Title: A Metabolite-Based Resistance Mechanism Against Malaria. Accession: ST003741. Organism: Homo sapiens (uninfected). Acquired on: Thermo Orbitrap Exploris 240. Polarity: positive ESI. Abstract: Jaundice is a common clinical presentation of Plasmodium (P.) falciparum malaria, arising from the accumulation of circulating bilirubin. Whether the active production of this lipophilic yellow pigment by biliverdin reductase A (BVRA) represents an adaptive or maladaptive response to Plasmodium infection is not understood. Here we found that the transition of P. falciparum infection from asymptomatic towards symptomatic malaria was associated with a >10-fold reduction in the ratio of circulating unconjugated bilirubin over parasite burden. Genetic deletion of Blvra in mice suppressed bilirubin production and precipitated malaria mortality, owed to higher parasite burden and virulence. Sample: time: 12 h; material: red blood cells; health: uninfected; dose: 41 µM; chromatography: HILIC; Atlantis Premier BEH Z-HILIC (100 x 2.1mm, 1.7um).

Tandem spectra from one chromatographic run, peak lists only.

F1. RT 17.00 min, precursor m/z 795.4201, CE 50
1470.1686; 931
4083.7949; 999

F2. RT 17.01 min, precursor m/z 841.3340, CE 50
467.1893; 307
524.2460; 220
538.2228; 205
546.2605; 195
553.3110; 387
554.2871; 191
607.3473; 194
621.3500; 211
636.8495; 180
637.3343; 277
654.3580; 999
655.3598; 313
656.3674; 257
693.3845; 237
696.3847; 185
749.4370; 267
750.4363; 227
767.4384; 910
768.4426; 377
772.4272; 332
772.9285; 208
808.4393; 182
813.4189; 206
814.4214; 182
820.4888; 257
822.3904; 175
839.4428; 206

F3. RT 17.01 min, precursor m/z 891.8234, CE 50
490.2337; 424
553.3058; 466
593.3264; 442
654.3523; 999
709.3575; 493
736.7665; 532
767.4489; 861
865.4711; 614

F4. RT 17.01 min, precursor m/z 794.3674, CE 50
84.0807; 682
94.1719; 619
110.0715; 999
253.6078; 701
293.0412; 612

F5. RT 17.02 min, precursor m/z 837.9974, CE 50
110.0715; 999
120.0809; 339
129.1024; 399
147.1693; 565
567.6094; 408

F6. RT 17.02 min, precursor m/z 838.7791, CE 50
110.0716; 999
120.0811; 551
129.1026; 358
228.4182; 266

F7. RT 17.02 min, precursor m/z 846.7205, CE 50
583.3339; 974
600.2904; 999
761.7122; 864

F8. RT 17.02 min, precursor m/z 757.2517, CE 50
536.2839; 497
553.3097; 601
654.3636; 999
751.6960; 708

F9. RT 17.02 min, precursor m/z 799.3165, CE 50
443.3885; 999
697.3616; 774
791.6937; 973

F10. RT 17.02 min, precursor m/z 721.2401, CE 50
629.6296; 999

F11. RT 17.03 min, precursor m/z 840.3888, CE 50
477.7597; 458
509.4116; 447
654.3484; 999
736.5643; 486
767.4520; 522

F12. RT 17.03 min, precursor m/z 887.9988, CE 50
110.0716; 999
120.0813; 214
133.7162; 211
146.3581; 223
151.6093; 237
181.1104; 225
186.6361; 258

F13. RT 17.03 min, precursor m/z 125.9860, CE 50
81.0588; 288
108.0444; 999
122.9607; 350

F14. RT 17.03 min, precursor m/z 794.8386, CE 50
84.0806; 999
110.0712; 893
136.0759; 671
335.2617; 674
504.2720; 749
577.0234; 779

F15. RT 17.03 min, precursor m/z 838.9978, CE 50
539.3834; 999

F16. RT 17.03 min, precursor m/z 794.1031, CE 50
222.9720; 999
253.3141; 834
318.2236; 876
382.9241; 820

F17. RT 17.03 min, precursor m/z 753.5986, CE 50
94.3501; 999
96.9291; 748
109.0369; 737
228.4387; 991
244.9404; 786

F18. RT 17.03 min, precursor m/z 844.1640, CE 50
412.2245; 530
767.4400; 710
805.4379; 650
840.3292; 999

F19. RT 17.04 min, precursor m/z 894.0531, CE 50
461.8507; 486
555.2878; 613
605.5151; 652
767.4578; 999
820.4871; 739
866.5305; 558

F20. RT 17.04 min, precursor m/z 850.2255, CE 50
767.4431; 869
832.7449; 999

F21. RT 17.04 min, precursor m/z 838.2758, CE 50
92.0280; 842
110.0714; 999
126.0515; 899
141.8715; 773
733.1466; 786

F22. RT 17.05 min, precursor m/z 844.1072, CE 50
444.6425; 566
553.3100; 604
654.3608; 999
767.4503; 812
772.9327; 694
841.3379; 920

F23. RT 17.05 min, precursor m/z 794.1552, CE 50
84.0808; 738
110.0714; 999
383.9929; 521
790.5842; 642

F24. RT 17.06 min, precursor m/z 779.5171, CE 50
402.1299; 719
415.8675; 877
425.2080; 809
457.6810; 828
491.1387; 859
496.9162; 999
503.5970; 755
505.4425; 804
622.3578; 933
663.9118; 727
667.4344; 744
763.3582; 739
774.7060; 910

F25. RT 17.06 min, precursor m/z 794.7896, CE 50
84.0802; 970
158.7683; 887
196.5132; 924
418.0760; 999
497.0582; 972

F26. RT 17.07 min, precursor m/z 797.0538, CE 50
466.2776; 220
467.1908; 381
497.2129; 245
506.7796; 196
524.2443; 272
538.2283; 330
553.3116; 412
554.2985; 217
607.3539; 226
636.8468; 196
637.3256; 301
654.3580; 999
655.3618; 304
656.3655; 345
693.3832; 358
706.4111; 184
767.4384; 922
768.4424; 553
772.4287; 321
775.4297; 190
795.4068; 194

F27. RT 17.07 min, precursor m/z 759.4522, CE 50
488.3006; 999

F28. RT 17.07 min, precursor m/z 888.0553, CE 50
108.7443; 302
110.0715; 999
129.1033; 455

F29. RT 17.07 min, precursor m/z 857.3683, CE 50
753.4703; 999
771.9540; 818

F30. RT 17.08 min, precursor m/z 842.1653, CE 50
457.2595; 430
459.2263; 438
466.2795; 485
515.2854; 375
525.2479; 539
552.2893; 471
582.2852; 432
621.3191; 445
637.3464; 513
648.3621; 396
654.3593; 816
656.3717; 469
682.3796; 425
706.4072; 510
767.4406; 999

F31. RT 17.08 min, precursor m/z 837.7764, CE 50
94.1011; 443
110.0714; 999
120.0813; 415
126.8971; 298
129.1024; 399
202.9422; 398
378.2668; 359
498.1880; 368
569.0213; 366

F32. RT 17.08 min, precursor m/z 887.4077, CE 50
110.0714; 999
120.0808; 478
129.1026; 285
262.0435; 259
731.0779; 318
761.7105; 276
806.3478; 304
846.0845; 324

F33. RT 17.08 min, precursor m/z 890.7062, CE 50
412.2229; 171
445.2105; 158
466.2777; 175
467.1892; 228
524.2507; 260
538.2244; 159
546.2578; 188
553.3094; 430
554.2899; 155
621.3514; 180
637.3294; 231
654.3570; 922
655.3603; 222
656.3705; 220
693.3791; 175
749.4385; 218
767.4457; 999
768.4516; 341
772.4250; 283
772.9297; 157
808.4354; 154
813.4244; 241
820.4858; 314
849.4585; 168
866.4948; 355
867.5100; 172
878.4774; 169

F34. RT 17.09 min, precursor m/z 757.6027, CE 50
405.2244; 453
467.1913; 518
524.2426; 449
536.2922; 307
553.3141; 650
637.3309; 573
654.3624; 999

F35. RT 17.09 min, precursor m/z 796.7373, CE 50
400.1585; 345
417.2105; 343
466.2737; 376
467.1847; 386
524.2491; 403
536.3032; 255
538.2310; 365
553.3121; 309
570.3167; 263
587.3245; 300
612.3918; 309
613.3497; 309
620.8476; 343
637.3204; 429
654.3599; 999
655.3604; 404
656.3691; 355
693.3849; 320
693.8890; 322
749.4368; 312
750.4320; 305
767.4467; 888
768.4446; 429
772.4276; 433
775.4108; 307

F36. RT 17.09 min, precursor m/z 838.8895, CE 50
110.0716; 999
120.0809; 285
200.8792; 238
511.5811; 314

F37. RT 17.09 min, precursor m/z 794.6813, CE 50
83.2526; 569
84.3621; 582
185.5917; 581
219.7144; 511
228.4163; 999
298.4621; 546
749.8401; 539

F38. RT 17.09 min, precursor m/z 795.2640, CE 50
84.0811; 460
110.0218; 448
110.0717; 999
210.9233; 478
258.8609; 420

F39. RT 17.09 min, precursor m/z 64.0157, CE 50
47.7802; 834
48.2357; 918
49.9538; 899
51.6447; 851
53.2733; 999
55.2221; 845
55.4632; 817

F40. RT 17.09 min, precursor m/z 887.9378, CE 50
110.0715; 999
195.3369; 258
228.4164; 334
228.4400; 339
658.4027; 273
735.6475; 318

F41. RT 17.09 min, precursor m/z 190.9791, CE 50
88.2195; 312
105.9632; 999
130.3638; 296
149.9535; 358

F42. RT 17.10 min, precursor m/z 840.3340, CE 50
401.5760; 703
475.9257; 659
514.3954; 750
568.8038; 737
654.3604; 723
712.4326; 777
767.4404; 999

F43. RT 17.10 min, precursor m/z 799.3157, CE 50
590.0901; 812
654.3535; 946
737.0714; 879
767.4510; 999

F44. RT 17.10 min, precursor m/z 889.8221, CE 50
546.2605; 408
567.0896; 466
654.3616; 999
767.4396; 945

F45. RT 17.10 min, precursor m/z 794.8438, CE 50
110.0710; 999
149.4545; 704
162.7733; 765
228.4356; 977
292.6916; 653
352.5302; 795
383.2629; 794

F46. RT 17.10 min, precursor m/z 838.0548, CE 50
94.0872; 447
110.0713; 999
120.0813; 374
125.8790; 357
129.1020; 504
715.3179; 392

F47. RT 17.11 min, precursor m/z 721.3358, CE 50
654.3519; 999

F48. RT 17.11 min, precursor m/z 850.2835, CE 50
400.5825; 834
466.1663; 714
469.7534; 714
553.3034; 999

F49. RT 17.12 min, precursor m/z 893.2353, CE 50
467.1895; 999
554.2916; 429
599.3434; 504
767.4371; 860
819.0648; 543
877.0660; 602

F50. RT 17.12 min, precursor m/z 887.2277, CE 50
110.0711; 999
114.1676; 242
120.0804; 246
127.8023; 203
172.0232; 210
172.3294; 227
289.6086; 230
445.6370; 242

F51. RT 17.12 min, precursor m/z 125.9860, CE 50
49.0373; 268
84.9596; 356
108.0446; 999
